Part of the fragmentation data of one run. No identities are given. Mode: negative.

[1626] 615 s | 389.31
331.28:26 329.29:100 126.90:26

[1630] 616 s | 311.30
311.30:100 310.28:11 310.27:7

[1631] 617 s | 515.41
515.41:100

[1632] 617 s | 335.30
335.30:100

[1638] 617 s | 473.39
473.39:100 473.36:10 458.36:11 387.28:13 311.29:18 219.09:9 144.99:9

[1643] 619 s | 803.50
743.48:7 514.31:10 513.31:18 486.28:5 483.26:5 278.22:16 277.22:87 276.21:8 275.20:24 253.09:8 249.19:18 248.18:15 247.17:100 235.08:4 229.16:5 126.91:6

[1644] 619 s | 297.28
297.28:100 297.27:18 221.07:54

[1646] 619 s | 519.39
519.38:7 475.38:9 474.39:37 473.42:4 473.39:100 189.09:4

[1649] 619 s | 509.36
509.26:93 365.19:100

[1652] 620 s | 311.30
311.30:100 172.84:3

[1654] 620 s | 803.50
803.45:6 744.48:6 743.47:4 513.31:9 278.22:19 277.22:98 275.20:7 253.09:13 249.19:16 248.17:16 247.17:100 126.91:7

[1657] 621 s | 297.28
297.28:93 221.07:100

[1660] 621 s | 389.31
329.30:70 329.29:100

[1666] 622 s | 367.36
367.36:100 367.23:19

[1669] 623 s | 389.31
329.29:100

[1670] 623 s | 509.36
126.91:100

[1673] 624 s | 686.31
686.49:22 684.50:37 684.49:24 642.58:53 641.58:100 473.34:19 282.25:19

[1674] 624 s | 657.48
657.48:100 657.45:12 611.33:11 281.25:8 281.24:11 256.24:12 255.23:28

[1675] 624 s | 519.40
519.39:9 475.39:7 474.39:55 473.39:100

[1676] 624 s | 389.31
329.29:100

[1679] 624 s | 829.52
785.67:7 769.49:5 537.31:11 511.29:13 303.23:4 302.22:23 301.22:81 276.21:18 275.20:100 253.09:5 249.19:13 248.17:7 247.17:42 235.08:8 126.90:4

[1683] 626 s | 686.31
686.53:17 684.51:22 684.49:27 642.58:22 641.57:100 312.29:33

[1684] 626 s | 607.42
126.91:100

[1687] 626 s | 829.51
538.31:6 537.31:12 485.28:7 302.22:24 301.22:100 275.20:15 253.09:6 250.19:9 249.19:63 247.17:9

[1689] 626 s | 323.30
323.30:100

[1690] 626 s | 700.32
642.57:40 642.48:6 641.58:100 516.28:13 496.28:12 476.28:6 457.27:7 456.27:8 367.35:6 313.29:11 312.29:70 285.00:7 228.21:7

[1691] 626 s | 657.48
657.51:33 657.48:100 324.30:28 256.24:30 255.23:59

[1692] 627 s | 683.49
683.49:100 637.53:15 636.52:18 534.35:18 533.36:15 313.29:35 312.29:26 281.25:52 234.78:19 126.91:16

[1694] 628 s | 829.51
537.31:12 485.28:5 302.22:20 301.22:100 253.09:4 250.19:11 249.19:70

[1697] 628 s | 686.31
642.58:22 641.58:100 496.28:11 476.28:16 312.29:22 267.06:9 126.91:13

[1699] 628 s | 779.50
719.47:5 488.30:6 487.29:20 485.28:6 253.09:6 252.21:14 251.20:100 250.19:16 249.19:94 235.08:7

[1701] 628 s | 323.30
323.30:100

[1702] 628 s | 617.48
617.48:51 617.45:11 615.47:14 602.45:37 601.45:65 559.46:10 533.38:10 532.38:40 531.37:92 364.19:15 363.18:100 285.27:11 247.17:15

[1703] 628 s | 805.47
805.53:13 805.47:100 761.58:19 533.37:11 302.22:13 277.22:14 275.21:14 247.17:32 161.10:30 126.91:62

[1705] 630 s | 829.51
537.31:12 485.28:4 302.22:20 301.22:100 253.09:4 250.19:11 249.19:66

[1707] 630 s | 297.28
297.28:100 221.07:10

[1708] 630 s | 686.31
684.49:12 642.58:40 641.58:100 638.52:10 456.28:8 382.20:9 357.29:8 313.30:11 312.29:41 244.98:8 126.91:9

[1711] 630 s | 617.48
617.49:53 617.46:17 615.46:22 602.45:36 601.45:100 532.38:33 532.36:8 531.37:89 382.19:9 364.18:23 363.19:71 359.04:9 302.18:8 247.17:27 247.16:24 190.10:10 141.09:11

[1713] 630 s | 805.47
805.47:100 803.45:12 329.29:20 278.22:27 277.22:17 275.20:35 265.79:15 250.19:12 249.19:16 247.17:17 235.08:16 189.00:14 161.10:14 126.91:80

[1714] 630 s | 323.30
323.30:100 323.29:60

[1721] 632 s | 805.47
805.47:100 539.33:19 504.31:17 333.21:14 329.29:25 282.25:18 277.22:26 275.20:22 260.08:16 251.21:16 249.18:18 247.17:27 225.11:14 161.10:32 126.91:76

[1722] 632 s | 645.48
645.47:100 643.57:17 269.25:48 255.23:29 220.12:20

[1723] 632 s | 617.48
617.49:33 617.47:19 615.46:24 603.46:17 603.42:13 602.45:55 601.45:100 567.92:11 533.36:11 532.38:14 532.37:18 531.37:87 364.19:24 363.18:63 284.26:13 248.17:20 247.17:32 126.90:12

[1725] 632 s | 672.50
672.49:100 611.33:22 593.32:20 301.22:24 282.25:24 281.25:62 269.25:55

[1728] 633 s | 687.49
687.49:100 643.59:11 642.58:51 641.57:74 312.30:9 214.83:18

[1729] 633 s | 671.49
671.49:100 637.53:16 612.33:22 611.33:17 533.36:18 281.25:26 269.25:16 126.90:13

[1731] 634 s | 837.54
837.53:14 792.54:16 791.54:20 553.30:18 536.31:17 535.29:34 491.32:42 318.22:33 317.21:82 305.25:20 305.25:19 299.20:39 256.24:14 255.23:100 253.09:16 235.08:25 179.06:14 126.90:34

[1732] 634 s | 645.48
645.48:98 269.25:34 255.23:100

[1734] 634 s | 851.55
793.54:13 792.53:9 791.53:23 641.36:8 553.30:7 535.30:8 492.32:16 491.32:41 383.22:8 318.22:11 317.21:100 301.22:7 299.20:42 259.17:13 255.23:55 253.09:10 235.09:9 126.91:81

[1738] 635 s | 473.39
473.39:100 457.35:7 219.09:5 143.11:5

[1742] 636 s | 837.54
792.54:15 791.53:21 791.47:8 553.30:20 536.29:7 535.29:7 533.35:8 529.98:7 491.32:29 318.22:11 317.22:46 299.20:39 281.19:8 255.23:100 219.14:10 154.11:7 126.91:24 116.93:8

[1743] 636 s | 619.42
617.48:30 604.46:15 603.46:55 602.45:100 601.45:47 533.37:31 532.38:87 531.37:71 365.19:43 364.19:41 363.18:87

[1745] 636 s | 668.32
620.48:79 126.91:100

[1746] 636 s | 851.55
792.54:13 791.53:32 773.53:12 693.47:10 553.31:15 536.29:13 535.29:23 492.33:13 491.32:37 318.22:29 317.21:100 300.20:14 299.20:67 281.19:14 256.24:15 255.23:99 253.10:19 126.91:81

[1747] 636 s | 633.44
336.15:100

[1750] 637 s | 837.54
837.54:12 792.54:24 791.53:35 553.31:13 553.29:10 535.29:17 492.33:7 491.32:34 317.21:100 300.20:15 299.20:46 256.24:20 255.23:90 253.09:8 235.08:8 219.14:18 216.83:12 126.91:25

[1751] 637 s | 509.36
509.26:100 329.74:48

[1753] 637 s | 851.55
792.54:16 791.54:45 556.44:8 553.30:13 536.30:10 535.30:11 535.28:10 492.33:8 491.32:30 318.22:16 317.21:100 301.22:12 299.20:33 256.24:8 255.23:94 253.09:35 235.08:9 126.91:100

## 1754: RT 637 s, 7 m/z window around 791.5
1382.43:16 792.50:73 791.50:100 790.49:22 789.48:20 788.68:22 747.50:14 745.48:19 535.29:18 491.32:40 317.21:44 277.22:33 255.24:24 249.18:14 126.91:30

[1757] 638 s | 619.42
619.49:21 617.49:56 604.46:17 603.46:32 602.45:57 601.45:74 533.38:37 532.38:49 531.38:100 364.19:46 363.19:78

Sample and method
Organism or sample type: Asparagopsis taxiformis
Mass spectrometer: Bruker timsTOF
Sampling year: 2023
Material: gametophyte thalli
Time: Winter
Run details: month: 2
Data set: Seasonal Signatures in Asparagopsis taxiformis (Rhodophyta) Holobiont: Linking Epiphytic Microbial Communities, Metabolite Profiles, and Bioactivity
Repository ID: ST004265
